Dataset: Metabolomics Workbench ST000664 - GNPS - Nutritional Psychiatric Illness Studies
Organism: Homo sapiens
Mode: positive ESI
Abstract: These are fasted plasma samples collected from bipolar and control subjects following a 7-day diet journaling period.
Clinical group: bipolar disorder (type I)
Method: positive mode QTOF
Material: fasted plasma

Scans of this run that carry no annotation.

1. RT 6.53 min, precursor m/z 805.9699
m/z        intensità
125.0006   121
184.0744   7363
185.0764   566
601.5116   100
623.5036   749
747.4892   867
747.5712   844
758.5648   157
759.5681   266
784.5808   9053
785.5852   10000
786.5877   2183

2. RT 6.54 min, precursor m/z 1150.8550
m/z        intensità
184.0727   1343
731.6027   632
732.5602   218
732.6020   471
733.6057   405
758.5662   10000
759.5681   4785
760.5668   222
784.5803   6416
785.5828   3127
786.5891   118
808.5911   160
1150.8572  190

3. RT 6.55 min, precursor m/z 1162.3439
m/z        intensità
184.0735   2059
731.5998   2465
732.5922   703
732.6147   1248
746.5726   1425
747.5718   1567
748.5974   515
754.6014   572
758.5676   10000
759.5582   1869
759.5899   907
760.5676   630
780.5493   1644
781.5592   926
782.5643   3633
784.5815   6494
785.5812   3013
786.6049   716
806.5579   998
807.5628   1113
808.5713   2903
1162.3600  2947

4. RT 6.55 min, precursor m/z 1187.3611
m/z        intensità
184.0744   1013
623.5016   267
747.4930   704
747.5694   196
758.5676   1050
759.5683   512
772.5889   869
780.5466   295
782.5652   784
784.5826   10000
785.5840   1384
786.5964   223
797.5943   288
804.5380   169
806.5632   9170
807.5648   1338
808.5810   2343
809.5894   671
830.5679   354
831.5652   309
832.5809   276
1187.3527  2783

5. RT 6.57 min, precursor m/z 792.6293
m/z        intensità
125.0004   231
184.0737   10000
185.0767   176
607.5562   209
651.5289   1364
758.5624   772
759.5688   674
782.5643   629
783.5651   563
784.5801   7289
785.5804   577
790.0413   293

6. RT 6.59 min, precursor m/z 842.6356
m/z        intensità
184.0739   1255
784.5794   10000
842.6331   1305

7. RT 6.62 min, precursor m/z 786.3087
m/z        intensità
86.0976    188
124.9994   418
184.0727   10000
185.0759   3609
186.0771   1296
784.0541   588

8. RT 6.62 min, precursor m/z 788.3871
m/z        intensità
184.0732   10000
185.0762   3876
186.0774   3515
187.0810   743
603.5297   732
605.4863   971
729.4813   5142
772.5819   934
773.5786   1778
774.5862   1392
784.5783   1292
785.5838   2223
786.5859   1306

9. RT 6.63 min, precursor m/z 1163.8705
m/z        intensità
184.0730   1243
731.6022   1113
732.6071   922
733.5986   234
734.5717   445
735.5609   182
742.5742   255
753.5851   662
758.5668   4070
759.5652   2367
766.5754   674
772.5717   180
781.6240   181
784.5802   10000
785.5853   5366
786.5982   262
806.5629   293
808.5518   184
808.5872   518
809.5835   392
810.5787   273
835.6015   264

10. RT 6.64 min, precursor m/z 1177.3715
m/z        intensità
184.0736   1393
731.6134   269
753.5996   170
758.5699   668
759.5737   312
761.5797   128
766.5640   423
767.5742   249
782.5861   122
783.6257   120
784.5781   9546
785.5840   10000
786.5881   2410
793.6094   121
796.5692   174
797.6005   150
806.5432   132
808.5732   219
809.5826   424
810.5888   527
811.5838   364
812.6088   152

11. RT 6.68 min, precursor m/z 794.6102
m/z        intensità
184.0731   10000
185.0762   2135
186.0779   755
589.5168   314
611.4992   1318
653.5377   959
735.4919   1637
735.5689   996
736.5718   7300
784.5795   1106
785.5844   2016
786.5875   1801
787.5917   742
792.0369   357

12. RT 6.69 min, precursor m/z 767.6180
m/z        intensità
124.9996   260
184.0737   10000
185.0766   1820
526.3296   211
527.3321   345
625.5187   490
626.5203   7083
734.5652   241
765.1071   395

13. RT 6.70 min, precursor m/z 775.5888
m/z        intensità
184.0731   5658
185.0766   2033
186.0771   1386
385.2729   8204
386.2763   10000
390.2756   4407
391.2795   4058
508.2813   530
509.2869   675
634.5269   4840
717.5659   473
757.5362   800

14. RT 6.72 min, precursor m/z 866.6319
m/z        intensità
184.0732   1078
808.5824   10000
866.6335   1790

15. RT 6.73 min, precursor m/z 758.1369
m/z        intensità
86.0975    140
125.0001   283
184.0735   10000
185.0769   332
739.6075   113
756.1355   173

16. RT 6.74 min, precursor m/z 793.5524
m/z        intensità
125.0000   215
184.0733   10000
185.0767   1588
527.3339   218
652.5350   609
734.5641   381
735.5701   4559
760.5840   571
761.5925   245
784.5825   513
785.5859   325
791.0308   286

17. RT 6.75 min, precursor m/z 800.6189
m/z        intensità
184.0731   3498
185.0759   476
186.0777   187
742.5690   10000
760.5698   137
772.5767   477
773.5859   301
782.5614   160
790.5651   147

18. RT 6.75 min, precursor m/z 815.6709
m/z        intensità
184.0732   3938
185.0791   181
186.0756   106
630.5552   391
631.4937   103
632.5115   155
632.5403   103
755.1757   158
756.4982   1304
757.5471   135
757.6165   10000
813.0363   129

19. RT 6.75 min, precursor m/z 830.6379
m/z        intensità
184.0732   1428
647.5024   245
771.4830   376
772.5820   10000
810.5806   103
830.6401   2156

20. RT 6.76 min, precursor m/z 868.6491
m/z        intensità
184.0729   1128
810.5950   10000
868.6511   1620

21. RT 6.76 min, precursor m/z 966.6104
m/z        intensità
184.0731   1389
760.5742   266
761.6000   439
772.5818   10000
784.5981   243
809.5948   173
832.6125   250
966.6160   2759

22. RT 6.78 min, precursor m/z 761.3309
m/z        intensità
86.0981    312
125.0005   753
166.0630   118
184.0732   10000
185.0760   3227
496.3382   231
497.3420   219
505.3440   104
578.5202   139
758.1475   102
759.1396   1124

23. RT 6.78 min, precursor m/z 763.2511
m/z        intensità
86.0981    165
125.0000   319
184.0733   10000
185.0764   3393
186.0776   2205
187.0809   216
761.1520   166
761.5848   322

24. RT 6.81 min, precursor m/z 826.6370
m/z        intensità
184.0733   1511
766.5832   122
768.5853   10000
810.5970   133
826.6409   2598

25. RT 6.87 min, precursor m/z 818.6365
m/z        intensità
184.0738   1732
760.5820   10000

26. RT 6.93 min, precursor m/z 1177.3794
m/z        intensità
184.0726   2174
748.5914   807
758.5490   965
758.5811   1835
760.5789   7124
761.5814   2632
782.5569   3269
782.6065   573
783.5522   651
783.6193   728
784.5721   942
784.6024   719
786.5956   10000
787.5866   1295
788.5933   584
808.5793   6401
810.5971   6348
811.5798   1284
811.6221   593
832.5634   851
834.5989   1333
1177.3770  5273

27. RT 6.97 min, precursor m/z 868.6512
m/z        intensità
184.0734   1123
810.5977   10000
868.6501   1501

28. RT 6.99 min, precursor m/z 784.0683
m/z        intensità
86.0981    106
125.0005   265
184.0729   10000
185.0754   327
760.5770   175
762.5986   110
763.5846   128
765.6271   177
782.5532   112

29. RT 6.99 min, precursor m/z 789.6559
m/z        intensità
124.9994   313
184.0732   10000
185.0760   4607
186.0774   3383
187.0795   441
787.0640   641

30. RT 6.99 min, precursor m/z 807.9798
m/z        intensità
184.0732   4595
185.0767   400
603.5271   130
625.5111   371
749.5090   497
786.5953   8906
787.5995   10000
788.6022   2035

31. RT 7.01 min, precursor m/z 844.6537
m/z        intensità
184.0729   1247
786.5944   10000
844.6469   1409

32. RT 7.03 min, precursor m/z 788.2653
m/z        intensità
86.0978    227
125.0004   501
184.0733   10000
185.0766   3180
186.0782   904
525.3712   116
785.0663   125
786.0697   355
786.5934   111

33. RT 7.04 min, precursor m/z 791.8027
m/z        intensità
124.9995   498
184.0737   10000
185.0760   3581
186.0773   3739
187.0780   1476
188.0834   788
504.3515   552
605.5479   1425
606.5521   4921
629.5917   694
650.5186   3434
651.5277   1467
651.5517   610
732.5442   914
733.5991   1206
748.4893   2118
774.5953   940
786.5932   1236
787.6007   1034
788.5869   517
788.6223   1681
789.0932   819

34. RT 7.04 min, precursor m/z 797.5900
m/z        intensità
184.0733   9473
185.0769   998
603.5352   339
625.5162   950
749.5055   1568
786.5989   10000
787.6010   1139
788.6021   771
789.6058   605
790.6145   256
795.0753   255

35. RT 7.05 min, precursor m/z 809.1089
m/z        intensità
86.0980    131
125.0001   192
146.9818   350
184.0733   10000
185.0766   225
465.2357   101
603.5338   583
604.5375   268
625.5132   1955
626.5183   1038
749.5046   2389
750.5098   1321
786.5970   1215
787.5995   1364
788.6028   1119
789.6076   455
790.6155   156
791.6365   316
807.0458   169

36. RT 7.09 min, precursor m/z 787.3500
m/z        intensità
86.0979    305
125.0002   714
184.0731   10000
185.0760   3342
524.3662   251
525.3715   256
604.5372   153
785.0695   1224

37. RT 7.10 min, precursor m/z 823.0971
m/z        intensità
184.0730   10000
185.0755   1614
625.5154   683
626.5286   672
675.5490   746
676.5306   1897
749.4963   1276
750.5107   1522
786.5933   5054
786.6352   832
787.6039   7079
799.5164   1091
800.5187   972
808.5759   7778
809.5799   6065
810.6022   1568
810.6364   630
811.5955   1032
812.5857   751
812.6075   1181
813.6122   819
823.0981   4416

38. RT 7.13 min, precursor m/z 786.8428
m/z        intensità
86.0983    391
125.0006   856
166.0633   158
184.0735   10000
184.8503   244
184.9633   627
185.0718   251
185.1690   221
502.3290   279
506.3584   207
524.3700   677
603.5330   270
784.0732   1885

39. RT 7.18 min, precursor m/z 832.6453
m/z        intensità
184.0736   1811
528.3467   133
649.5161   1277
773.5076   1300
774.5980   10000
810.6021   120
812.6121   421
813.6195   269

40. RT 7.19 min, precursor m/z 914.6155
m/z        intensità
184.0733   1274
718.2867   103
720.5848   10000
746.6028   129
812.5878   122
812.6062   167
813.6154   117
815.6182   133
832.5805   344
856.5963   113

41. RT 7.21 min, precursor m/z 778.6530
m/z        intensità
184.0714   1574
307.2974   142
308.3006   139
385.2717   1574
386.2739   2704
387.2787   1732
389.3029   1340
390.2753   477
392.2913   808
393.2931   1186
394.2948   664
509.2833   150
510.2858   192
635.5405   181
637.5452   2301
720.5869   10000
760.5477   222

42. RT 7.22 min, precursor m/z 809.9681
m/z        intensità
124.9984   185
184.0718   10000
185.0743   190
604.5389   234
625.5132   125
626.5164   765
750.5102   959
786.5980   307
787.6002   501
788.6044   469
789.6100   217
791.6438   228
807.6321   156

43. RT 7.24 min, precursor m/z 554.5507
m/z        intensità
252.2696   201
253.2716   306
254.2747   199
264.2686   2402
265.2719   4021
266.2755   2140
282.2791   426
283.2809   606
284.2851   289
506.5190   344
518.5192   1035
534.5261   310
536.5301   10000
537.5331   111

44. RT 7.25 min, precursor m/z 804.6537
m/z        intensità
184.0728   1477
253.0883   297
746.6018   10000
804.6497   1794

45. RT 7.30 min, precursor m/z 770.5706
m/z        intensità
184.0736   10000
502.3269   254
629.5477   8015
759.6340   282
768.1271   317

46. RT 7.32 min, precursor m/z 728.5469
m/z        intensità
121.0996   71
265.2511   113
292.3012   143
305.2799   152
307.2957   129
313.2672   71
337.2741   952
339.2889   3762
365.2939   103
365.3132   51
390.2787   1719
392.2939   651
462.2915   306
464.3039   58
466.3308   87
587.5358   1458
693.5763   79
710.5392   121
728.5545   10000

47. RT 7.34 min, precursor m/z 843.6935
m/z        intensità
184.0735   1952
767.6416   107
785.5726   275
785.6495   10000
843.7021   1578

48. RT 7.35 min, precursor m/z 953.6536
m/z        intensità
184.0735   1473
758.5780   209
759.6348   10000
785.6581   110
953.6622   2157

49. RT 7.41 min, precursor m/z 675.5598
m/z        intensità
59.0635    2200
184.0763   1545
675.5620   10000

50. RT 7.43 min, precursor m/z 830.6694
m/z        intensità
184.0733   1411
689.5820   130
772.6177   10000
830.6644   2642

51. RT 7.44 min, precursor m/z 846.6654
m/z        intensità
184.0736   1199
788.6109   10000
846.6580   1902

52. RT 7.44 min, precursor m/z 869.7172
m/z        intensità
184.0738   1819
793.6539   100
811.5820   150
811.6641   10000
869.7173   1113

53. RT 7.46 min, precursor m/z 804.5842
m/z        intensità
184.0730   1465
361.2741   250
387.2890   562
418.3065   260
444.3219   247
605.5458   202
663.5664   1064
745.4766   136
746.6010   10000
804.5892   8340

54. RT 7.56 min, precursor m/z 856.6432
m/z        intensità
184.0732   1755
796.6376   313
797.6219   218
798.6317   10000
856.6423   7944

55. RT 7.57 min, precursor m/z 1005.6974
m/z        intensità
184.0735   1245
810.5952   311
811.5964   1131
811.6650   10000
1005.6923  2306

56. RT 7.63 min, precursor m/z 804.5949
m/z        intensità
184.0742   3039
185.0757   315
253.0916   131
359.2465   157
361.2704   259
387.2890   378
444.3215   194
605.5642   192
621.4872   556
650.5833   117
663.5522   213
663.5914   142
737.5571   150
745.4798   313
745.5110   201
746.5960   10000
762.5936   304
773.6626   248
788.5967   181
795.6324   701
796.6356   726
800.6729   156

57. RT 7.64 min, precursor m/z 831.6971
m/z        intensità
184.0733   3472
773.6484   10000
831.6906   9346

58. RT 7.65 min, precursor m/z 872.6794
m/z        intensità
184.0736   1078
813.6242   106
814.6286   10000
872.6713   2581

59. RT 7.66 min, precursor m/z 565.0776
m/z        intensità
116.9689   224
159.0186   134
195.0374   2429
268.9475   358
286.9758   103
310.9932   398
329.0075   1233
353.0344   165
353.0533   186
371.0540   10000
565.0734   1006

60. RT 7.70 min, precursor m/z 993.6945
m/z        intensità
184.0734   1265
799.6639   10000
993.6966   1934

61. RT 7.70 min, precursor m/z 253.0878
m/z        intensità
59.0637    4031
88.9385    221
114.9520   241
116.9687   6753
134.9787   571
152.9896   265
195.0372   10000
253.0914   1002

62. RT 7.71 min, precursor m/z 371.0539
m/z        intensità
59.0635    1231
114.9519   179
116.9690   3774
118.9864   303
129.0536   378
130.9823   191
134.9788   645
148.8835   203
159.0079   140
161.0319   740
184.8567   1321
195.0366   8257
232.9789   127
234.9416   255
268.2646   818
268.9537   1262
293.0056   475
311.0030   1469
329.0031   1777
329.0334   201
353.0378   313
371.0540   10000

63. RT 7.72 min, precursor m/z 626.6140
m/z        intensità
59.0626    1924
239.0011   114
550.5364   347
624.6203   646
626.6122   10000
